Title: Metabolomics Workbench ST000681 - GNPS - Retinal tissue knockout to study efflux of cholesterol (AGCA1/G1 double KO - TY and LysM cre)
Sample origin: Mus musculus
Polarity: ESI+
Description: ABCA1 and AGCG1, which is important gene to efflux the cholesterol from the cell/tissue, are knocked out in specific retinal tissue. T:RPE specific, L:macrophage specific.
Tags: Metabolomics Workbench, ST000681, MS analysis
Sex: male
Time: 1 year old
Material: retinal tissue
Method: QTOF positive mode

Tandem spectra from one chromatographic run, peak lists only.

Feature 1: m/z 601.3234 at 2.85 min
over 60% at m/z 539.2540.
25 to 60% at m/z 598.3124,598.4843.
5 to 25% at m/z 159.0798,466.3248,483.1917,556.4332,581.4590.
up to 5% at m/z 175.0140,231.0759,343.3145,556.2606.

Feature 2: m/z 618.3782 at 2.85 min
over 60% at m/z 539.2585.
25 to 60% at m/z 88.1130,598.3143,598.4907,618.3741.
5 to 25% at m/z 159.0802,466.3354,483.1896,556.2757,556.4474,581.4625,601.3495,601.4708.
up to 5% at m/z 231.0750,301.1399,531.2711,601.4179.

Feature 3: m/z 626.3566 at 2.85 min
over 60% at m/z 539.2587,626.3582.
25 to 60% at m/z 88.1128,598.3145,618.3761.
5 to 25% at m/z 466.3261,483.1881,598.4943,601.4672.
up to 5% at m/z 383.3271,531.2805,539.3940,556.2674,556.2890,556.4429,581.4662,601.3029,601.3834.

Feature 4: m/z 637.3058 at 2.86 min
over 60% at m/z 626.3559,637.3036.
25 to 60% at m/z 539.2573,581.2407,618.3760.
5 to 25% at m/z 466.3260,525.1806,598.3082,598.4873.
up to 5% at m/z 393.0912.

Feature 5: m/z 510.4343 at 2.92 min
over 60% at m/z 415.2137.
25 to 60% at m/z 184.0737,493.4043,510.4327.
5 to 25% at m/z 133.0854,135.0802,177.1158,281.1409,283.1756,395.2643,409.2779,412.2926,426.1917,426.3026,432.2361,432.2821,432.3088,432.3531,432.3762.
up to 5% at m/z 395.2853,397.3357,415.2631.

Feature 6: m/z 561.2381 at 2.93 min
over 60% at m/z 561.2359.
25 to 60% at m/z 159.0647,381.2993,518.3677.
5 to 25% at m/z 283.1765,415.2133,441.3222,493.4139,501.3554,510.3563,510.4179,510.4409.
up to 5% at m/z 265.2517,432.2503,432.3680,483.3522,492.3482,493.3956,501.3322,518.4305.

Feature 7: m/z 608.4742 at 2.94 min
over 60% at m/z 309.2801,561.2396,608.4661.
5 to 25% at m/z 381.3006,415.2122,441.3210,510.3466,510.4355,518.3708,561.3928,591.4484.
up to 5% at m/z 493.4084,561.3115,561.4236.

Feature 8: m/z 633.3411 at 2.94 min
over 60% at m/z 309.2782,608.4695.
25 to 60% at m/z 561.2380.
5 to 25% at m/z 59.0637,381.2982,518.3674,591.4461.
up to 5% at m/z 491.2019,510.4343,561.4095,608.3826.

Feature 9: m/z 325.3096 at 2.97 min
over 60% at m/z 301.1411.
5 to 25% at m/z 149.0244,284.2940,313.1424,317.1111.
up to 5% at m/z 317.2017,325.3115.

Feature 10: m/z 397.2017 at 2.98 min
over 60% at m/z 149.0233.
5 to 25% at m/z 119.0861,167.0325,279.1588,301.1450,358.3709,391.2843,397.2020.
up to 5% at m/z 391.3211.

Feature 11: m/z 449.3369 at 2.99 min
over 60% at m/z 413.2680.
25 to 60% at m/z 59.0637,149.0234,391.2873,413.3262.
5 to 25% at m/z 167.0345,276.2652,301.1466,358.3529,371.1841,395.3377,397.1979,449.3338.
up to 5% at m/z 279.1673,366.2690,396.2787.

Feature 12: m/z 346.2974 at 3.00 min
over 60% at m/z 149.0230.
25 to 60% at m/z 199.1703,337.2141.
5 to 25% at m/z 205.0854,219.0538,225.1477,250.9977,279.0996,279.1664,310.2317,327.0786,327.1147,327.1884,327.2347,327.2619,329.0093,337.2670,337.2811.
up to 5% at m/z 98.9834,131.1086,152.0640,173.0487.

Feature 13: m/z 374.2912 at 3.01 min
over 60% at m/z 149.0239,199.1682.
25 to 60% at m/z 337.2159,357.3011,374.2956.
5 to 25% at m/z 147.1224,193.1518,219.0477,225.1397,225.1522,253.0108,269.1924,279.0945,305.2337,310.3171,327.0863,329.0065,329.2711,337.2803,339.3292,346.2871,346.3188.

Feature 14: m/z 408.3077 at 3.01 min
over 60% at m/z 149.0245,195.1245,250.1774,408.3132.
25 to 60% at m/z 199.1715,221.1749,327.0808.
5 to 25% at m/z 133.0876,225.1498,236.1615,266.1718,279.0940,305.2501,337.1336,337.2076,337.2710,346.1610,357.2965,362.3069,374.2219,391.3189,391.3522.

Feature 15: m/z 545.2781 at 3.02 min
over 60% at m/z 531.2762.
25 to 60% at m/z 435.1700.
5 to 25% at m/z 119.0855,183.0423,229.0013,263.1288,397.2013,411.1805,545.2834.
up to 5% at m/z 133.0656.

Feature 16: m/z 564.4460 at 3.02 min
over 60% at m/z 531.2745.
25 to 60% at m/z 435.1684.
5 to 25% at m/z 183.0419,229.0027,263.1278,309.2805,397.2020,545.2823,564.4469.
up to 5% at m/z 379.1129,411.1797,547.4222.

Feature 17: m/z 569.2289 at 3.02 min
over 60% at m/z 531.2744,569.2335.
25 to 60% at m/z 309.2803,435.1725.
5 to 25% at m/z 183.0412,229.0027,263.1264,397.1984,545.2796,547.4202,564.4536.
up to 5% at m/z 411.1712.

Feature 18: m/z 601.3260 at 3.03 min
over 60% at m/z 301.1432,531.2770.
25 to 60% at m/z 435.1758,569.2310.
5 to 25% at m/z 229.0025,309.2819,397.2061,545.2841,564.4521,569.3902,569.4157,579.3047.
up to 5% at m/z 71.0626,379.1092,411.1844,545.3047,579.3889,579.4362,579.5458.

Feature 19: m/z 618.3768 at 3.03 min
over 60% at m/z 301.1425,531.2759.
25 to 60% at m/z 88.1130,435.1701,569.2333,618.3823.
5 to 25% at m/z 229.0045,309.2805,545.2892,564.4592,569.2582,569.4036,579.2927,579.3797,601.3472,601.4461,601.4758.
up to 5% at m/z 564.4272,579.3130,579.5508,601.3824.

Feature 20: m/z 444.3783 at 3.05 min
over 60% at m/z 59.0622,402.3591.
25 to 60% at m/z 385.3326,415.2794,444.3747.
5 to 25% at m/z 119.0855,156.1375,174.1464,269.2476,283.2595,307.2166,311.2943,311.3073,367.3152,370.2956,370.3655,370.3837,398.3660,402.2170,415.2093,415.2325,415.3478.

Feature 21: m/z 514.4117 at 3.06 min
over 60% at m/z 402.3549,444.3769.
25 to 60% at m/z 269.2502,341.0913,370.3683,415.3565.
5 to 25% at m/z 125.0225,171.0267,174.1492,181.0882,283.2662,311.3035,324.1841,348.3131,402.2623,402.3115,415.2060,415.2261,415.2799,444.2843,444.3297,497.3957.

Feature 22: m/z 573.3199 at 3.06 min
over 60% at m/z 553.2563,554.2618.
25 to 60% at m/z 371.1026.
5 to 25% at m/z 161.1340,223.0644,285.0109,299.0633,355.0699,402.3610,444.3819,554.1902,573.3238.
up to 5% at m/z 419.1886,554.4484.

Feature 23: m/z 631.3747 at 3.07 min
over 60% at m/z 553.2621.
25 to 60% at m/z 554.2570,631.3767.
5 to 25% at m/z 59.0631,161.1310,223.0640,285.0115,299.0570,355.0693,371.1021,444.3821,497.3847,553.3624,554.5034,573.3091,573.3359,573.4799,603.3497,603.4095.
up to 5% at m/z 514.4181,573.3647,603.4631.

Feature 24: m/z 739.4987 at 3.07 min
over 60% at m/z 553.2621,631.3752,739.5029.
25 to 60% at m/z 554.2640.
5 to 25% at m/z 219.1719,355.0667,371.0967,514.4131,554.1948,554.4564,573.3280,573.4229,631.4870.
up to 5% at m/z 303.1616,355.0764,373.0840,419.1827,444.3180,521.3399,573.2822,573.4466,603.3298.

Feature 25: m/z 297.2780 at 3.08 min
over 60% at m/z 149.0228,150.0262.
5 to 25% at m/z 69.0715,122.0318,123.1219,205.0840,206.0883,280.1684,280.1920.
up to 5% at m/z 59.0652,121.0253,261.2585.

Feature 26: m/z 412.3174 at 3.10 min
over 60% at m/z 367.2814.
25 to 60% at m/z 383.3287.
5 to 25% at m/z 275.2595,301.1407,377.3395,383.2560,395.2784,412.3199.
up to 5% at m/z 395.2581.

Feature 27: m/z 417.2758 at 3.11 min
over 60% at m/z 367.2820.
25 to 60% at m/z 275.2593,383.3305,412.2964,412.4508,417.2738.
5 to 25% at m/z 301.1392,377.3436,383.2522,395.2612,395.2992,399.3255,412.3896.
up to 5% at m/z 381.3022,395.3520,412.2410.

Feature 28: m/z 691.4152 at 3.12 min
over 60% at m/z 413.2652.
25 to 60% at m/z 301.1413,367.2798,405.3605,417.2717,422.3829.
5 to 25% at m/z 195.1234,275.2581,347.2088,383.3286,395.2661,412.3040,412.4527,417.2465,417.3411,422.2363,422.3287.
up to 5% at m/z 377.3426,387.3314.

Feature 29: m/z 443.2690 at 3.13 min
over 60% at m/z 351.3078.
25 to 60% at m/z 341.2343,443.2660.
5 to 25% at m/z 327.2198,345.2296,359.2470,367.2701,383.2476,384.3300,440.2808,440.3188.
up to 5% at m/z 323.2264,384.2650.

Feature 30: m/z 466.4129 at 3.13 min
over 60% at m/z 341.2361,351.3070,443.2676.
25 to 60% at m/z 327.2214.
5 to 25% at m/z 323.2257,342.2406,345.2346,359.2488,383.2466,384.2607,384.3326,406.2327,431.2695,440.2791,440.3039,440.3336,443.3462,449.3828.
up to 5% at m/z 309.2121,367.2848,401.2639,443.3275.

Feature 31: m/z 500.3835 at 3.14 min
over 60% at m/z 341.2373,351.3080,443.2664.
25 to 60% at m/z 327.2218,359.2430,500.3787.
5 to 25% at m/z 309.2163,323.2238,342.2374,345.2306,383.2513,384.3357,431.2657,440.3184,443.3310,449.2718,449.3820,466.2833,466.3027,466.3272,466.4159,483.3569.

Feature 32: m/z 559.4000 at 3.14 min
over 60% at m/z 341.2356,351.3072,443.2664.
25 to 60% at m/z 59.0619,327.2219,440.3246,500.3786.
5 to 25% at m/z 233.1708,342.2403,345.2344,359.2470,383.2506,384.3377,440.2796,443.3229,449.3843,466.3369,466.3875,483.3292,483.3502,483.3722,559.4045.

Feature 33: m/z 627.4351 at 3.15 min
over 60% at m/z 219.1736,597.3983.
25 to 60% at m/z 627.4320.
5 to 25% at m/z 59.0623,220.1772,221.1822,580.3814,600.4120,600.4536.
up to 5% at m/z 600.4924.

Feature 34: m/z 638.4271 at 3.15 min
over 60% at m/z 219.1737,597.3995,638.4242.
25 to 60% at m/z 59.0628,627.4330.
5 to 25% at m/z 220.1737,221.1798,580.3812,600.4102,600.4516,621.3124,627.3085,627.3562,627.5201.
up to 5% at m/z 453.3590,582.2611.

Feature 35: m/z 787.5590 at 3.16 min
over 60% at m/z 367.2819.
25 to 60% at m/z 443.2674,787.5601.
5 to 25% at m/z 711.5724,727.5369.
up to 5% at m/z 327.2208.

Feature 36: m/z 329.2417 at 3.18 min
over 60% at m/z 301.1426,329.2425.
25 to 60% at m/z 149.0244,302.1470.
5 to 25% at m/z 205.0858,302.3052,313.1446.

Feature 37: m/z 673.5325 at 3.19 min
over 60% at m/z 329.2432,602.3574,667.5195,673.5362.
5 to 25% at m/z 327.2200,341.2341,345.2288,367.2831,389.2629,607.4975.

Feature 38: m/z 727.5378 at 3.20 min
over 60% at m/z 667.5190,719.5624.
5 to 25% at m/z 443.2682,727.5449.
up to 5% at m/z 327.2207,383.2511,607.4990.

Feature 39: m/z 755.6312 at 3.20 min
over 60% at m/z 667.5214.
25 to 60% at m/z 719.5637.
5 to 25% at m/z 327.2203,345.2295,383.2489,443.2665,607.5008,727.5459,755.6295.
up to 5% at m/z 341.2389.

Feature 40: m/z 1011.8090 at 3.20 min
over 60% at m/z 667.5178,1011.8123.
5 to 25% at m/z 443.2665,719.5567,727.5410,755.6301.
up to 5% at m/z 327.2207.

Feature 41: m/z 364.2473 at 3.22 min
over 60% at m/z 327.2894,341.2375.
5 to 25% at m/z 151.0979,323.2274,327.0833,329.2981,341.0947,347.3055,359.2471.

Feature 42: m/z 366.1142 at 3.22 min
over 60% at m/z 327.2913,341.2382.
25 to 60% at m/z 88.1134,329.2973,347.3073,359.2517.
5 to 25% at m/z 323.2252,327.0727,341.0957,364.2666,364.3219.

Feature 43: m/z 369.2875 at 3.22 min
over 60% at m/z 369.2900.
25 to 60% at m/z 341.2378.
5 to 25% at m/z 324.3244,327.2907,329.2948,347.3074,359.2503.
up to 5% at m/z 255.2605,323.2315,327.0820,341.0902,341.1411,345.2264,352.2400,364.2499,364.3215,366.1405,366.2239,366.2614,366.2983.

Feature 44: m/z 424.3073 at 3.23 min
over 60% at m/z 341.2371,413.2664.
5 to 25% at m/z 301.1422,323.2274,359.2485,364.2527,369.2903,383.2511,401.2556.

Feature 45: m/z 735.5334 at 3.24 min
over 60% at m/z 618.3282,695.3644.
5 to 25% at m/z 351.3081,580.5374,695.4947.
up to 5% at m/z 695.5438.

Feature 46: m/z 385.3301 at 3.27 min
over 60% at m/z 219.1735.
25 to 60% at m/z 203.1420,385.3311.
5 to 25% at m/z 59.0638,177.0044,177.0424,195.0482,219.0829,367.3263,368.2736.
up to 5% at m/z 157.0981.

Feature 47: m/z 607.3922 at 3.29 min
over 60% at m/z 545.3798.
5 to 25% at m/z 301.1414,329.2438,607.3904.

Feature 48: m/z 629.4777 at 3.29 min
over 60% at m/z 545.3806,607.3918.
25 to 60% at m/z 301.1418,329.2432,629.4853.
5 to 25% at m/z 341.2381,607.4823.
up to 5% at m/z 359.2518.

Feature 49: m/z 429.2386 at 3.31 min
over 60% at m/z 284.2952.
25 to 60% at m/z 429.2413.
5 to 25% at m/z 59.0630,147.0619,352.2324,352.2935,352.3183,371.2153,371.3161.
up to 5% at m/z 259.1916,412.3350.

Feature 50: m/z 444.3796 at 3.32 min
over 60% at m/z 284.2961,415.2138.
25 to 60% at m/z 59.0625,429.2363,432.2417.
5 to 25% at m/z 119.0864,135.0800,259.1967,281.1408,342.2455,352.2253,352.3229,365.3352,371.3217,384.2457,415.2621,429.2701,429.3026,429.3534,432.2801,432.3390.
up to 5% at m/z 147.0617.

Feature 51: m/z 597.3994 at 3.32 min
over 60% at m/z 219.1737,449.3372.
25 to 60% at m/z 478.3874.
5 to 25% at m/z 284.2931,415.2107,429.2336.
up to 5% at m/z 444.3723,478.2625.

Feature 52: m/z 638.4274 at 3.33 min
over 60% at m/z 219.1743.
25 to 60% at m/z 449.3389,478.3856,597.4056.
5 to 25% at m/z 415.2142,429.2363,444.3781,580.3755.
up to 5% at m/z 478.2932,582.2609,597.3139.

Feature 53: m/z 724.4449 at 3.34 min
over 60% at m/z 724.4390.
25 to 60% at m/z 413.2668,637.3239,659.3125.
5 to 25% at m/z 88.1132,301.1415,691.4203.
up to 5% at m/z 581.2744,654.3414.

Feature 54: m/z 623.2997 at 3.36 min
over 60% at m/z 623.3011.
5 to 25% at m/z 59.0633.
up to 5% at m/z 327.0733,413.2612,499.2249,563.2176.

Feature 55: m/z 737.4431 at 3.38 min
over 60% at m/z 623.3011,737.4363.
5 to 25% at m/z 623.4199.

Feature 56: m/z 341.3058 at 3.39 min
over 60% at m/z 117.0189.
25 to 60% at m/z 57.0767,71.0883,99.0090,152.0635,341.3055.
5 to 25% at m/z 59.0648,117.0427,165.0728,229.1456.

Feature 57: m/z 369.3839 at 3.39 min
over 60% at m/z 369.3809.
25 to 60% at m/z 324.3280.
5 to 25% at m/z 279.0909,341.1016,366.2641.
up to 5% at m/z 219.0666,309.2812,366.1352,366.3319.

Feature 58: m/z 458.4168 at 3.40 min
over 60% at m/z 413.2672.
25 to 60% at m/z 385.3280.
5 to 25% at m/z 301.1429,391.2894,403.3396.
up to 5% at m/z 88.1134.

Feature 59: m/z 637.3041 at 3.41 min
over 60% at m/z 413.2683.
25 to 60% at m/z 385.3322.
5 to 25% at m/z 353.1871,391.2839,403.3449,581.2488.

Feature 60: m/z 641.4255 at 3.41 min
over 60% at m/z 637.3186.
25 to 60% at m/z 219.1747,413.2685.
5 to 25% at m/z 301.1468,353.1878,385.3320,403.3427,581.2620,641.4269.

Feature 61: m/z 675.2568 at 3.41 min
over 60% at m/z 637.3221.
25 to 60% at m/z 219.1744,413.2681,652.3523.
5 to 25% at m/z 385.3260,403.3553,581.2594,641.4143,641.4344,641.4648,652.2910,652.4867.
up to 5% at m/z 403.3356,624.3942,637.2640,652.4310.

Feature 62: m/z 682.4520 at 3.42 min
over 60% at m/z 637.3243.
25 to 60% at m/z 219.1756,413.2677,641.4280,652.3552,675.2761,682.4579.
5 to 25% at m/z 59.0637,119.0832,363.2790,385.3233,403.3418,581.2906,641.4493,652.2761,675.2440,675.3785,675.4651.
up to 5% at m/z 301.1377,411.1824,641.5007,675.5179.

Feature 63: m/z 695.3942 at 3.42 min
over 60% at m/z 637.3245.
25 to 60% at m/z 59.0630,413.2677,580.5461,652.3503,675.2570,682.4507.
5 to 25% at m/z 219.1743,301.1369,385.3320,531.2712,581.2642,641.4260,641.4504,641.4969,652.3827,665.3441,675.2887,675.4597,682.3772,682.4012,682.5567.
